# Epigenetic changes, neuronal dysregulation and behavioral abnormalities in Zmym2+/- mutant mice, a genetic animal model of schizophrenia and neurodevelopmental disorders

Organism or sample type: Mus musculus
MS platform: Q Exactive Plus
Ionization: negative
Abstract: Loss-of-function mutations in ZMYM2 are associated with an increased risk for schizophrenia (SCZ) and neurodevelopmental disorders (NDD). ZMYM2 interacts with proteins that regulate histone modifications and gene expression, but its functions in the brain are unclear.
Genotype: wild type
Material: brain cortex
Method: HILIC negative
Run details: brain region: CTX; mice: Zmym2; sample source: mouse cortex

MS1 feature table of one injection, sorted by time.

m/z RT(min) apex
98.972 6.31 1.6e5
229.083 6.32 1.4e5
122.976 6.32 4.2e5
76.970 6.34 1.5e6
174.955 6.34 5.5e5
122.976 6.35 4.2e5
409.080 6.35 1.4e5
174.041 6.36 4.1e5
97.988 6.36 1.2e5
241.060 6.36 3.0e5
122.976 6.37 4.5e5
130.051 6.38 2.6e5
115.004 6.38 4.5e5
124.999 6.38 2.5e5
123.992 6.38 2.9e5
78.959 6.40 5.9e5
96.976 6.40 2.7e5
114.020 6.41 4.3e5
141.017 6.41 1.2e6
76.970 6.42 1.4e6
71.014 6.42 6.9e5
122.976 6.42 3.7e5
124.999 6.42 2.6e5
156.030 6.42 5.1e5
130.087 6.42 2.0e5
203.068 6.43 2.4e5
128.035 6.43 4.3e5
123.991 6.43 2.9e5
205.072 6.43 2.3e5
73.030 6.43 2.9e5
132.030 6.44 2.9e5
97.988 6.44 1.3e5
202.072 6.45 2.9e5
259.018 6.45 1.3e5
143.072 6.45 1.2e5
128.035 6.46 9.5e5
144.067 6.46 6.4e5
102.056 6.46 2.7e5
146.046 6.46 1.5e5
170.046 6.47 5.4e5
295.967 6.47 1.5e5
222.015 6.47 3.0e5
231.062 6.48 2.6e5
261.073 6.48 1.5e5
233.078 6.48 1.3e5
71.014 6.48 1.4e6
131.054 6.48 1.2e6
303.013 6.48 1.7e5
71.014 6.50 1.5e6
217.989 6.50 9.8e5
96.993 6.50 8.1e5
237.989 6.50 1.3e5
130.045 6.50 3.1e5
318.987 6.50 2.2e5
201.114 6.50 1.4e5
76.970 6.50 1.2e6
116.072 6.50 1.9e5
337.042 6.51 1.6e5
163.986 6.51 1.6e5
353.016 6.52 1.2e5
174.014 6.53 1.7e5
114.016 6.53 1.5e5
173.082 6.53 1.3e5
114.024 6.53 2.0e5
97.988 6.53 1.2e5
187.098 6.54 4.2e5
174.028 6.54 3.8e5
72.017 6.54 1.3e5
99.045 6.56 5.4e5
162.049 6.56 1.7e5
387.045 6.57 1.4e6
70.030 6.57 1.4e6
196.023 6.57 6.5e5
174.262 6.57 1.4e6
175.038 6.57 1.3e6
371.071 6.57 1.2e6
409.027 6.57 2.9e5
174.267 6.58 4.4e5
73.115 6.58 1.8e5
89.037 6.58 2.1e5
72.009 6.59 4.5e5
117.008 6.59 2.2e5
173.484 6.59 1.6e5
116.007 6.60 9.9e5
174.055 6.60 4.3e5
174.018 6.60 3.7e5
174.190 6.60 2.8e5
272.009 6.60 1.9e5
86.061 6.60 1.2e5
113.044 6.60 4.7e5
425.001 6.60 3.3e5
90.045 6.60 2.5e5
114.137 6.60 1.4e5
86.025 6.60 1.3e5
130.056 6.61 5.9e5
613.142 6.61 2.6e5
462.957 6.61 2.5e5
163.986 6.61 2.1e5
114.016 6.61 2.0e5
99.045 6.61 6.4e5
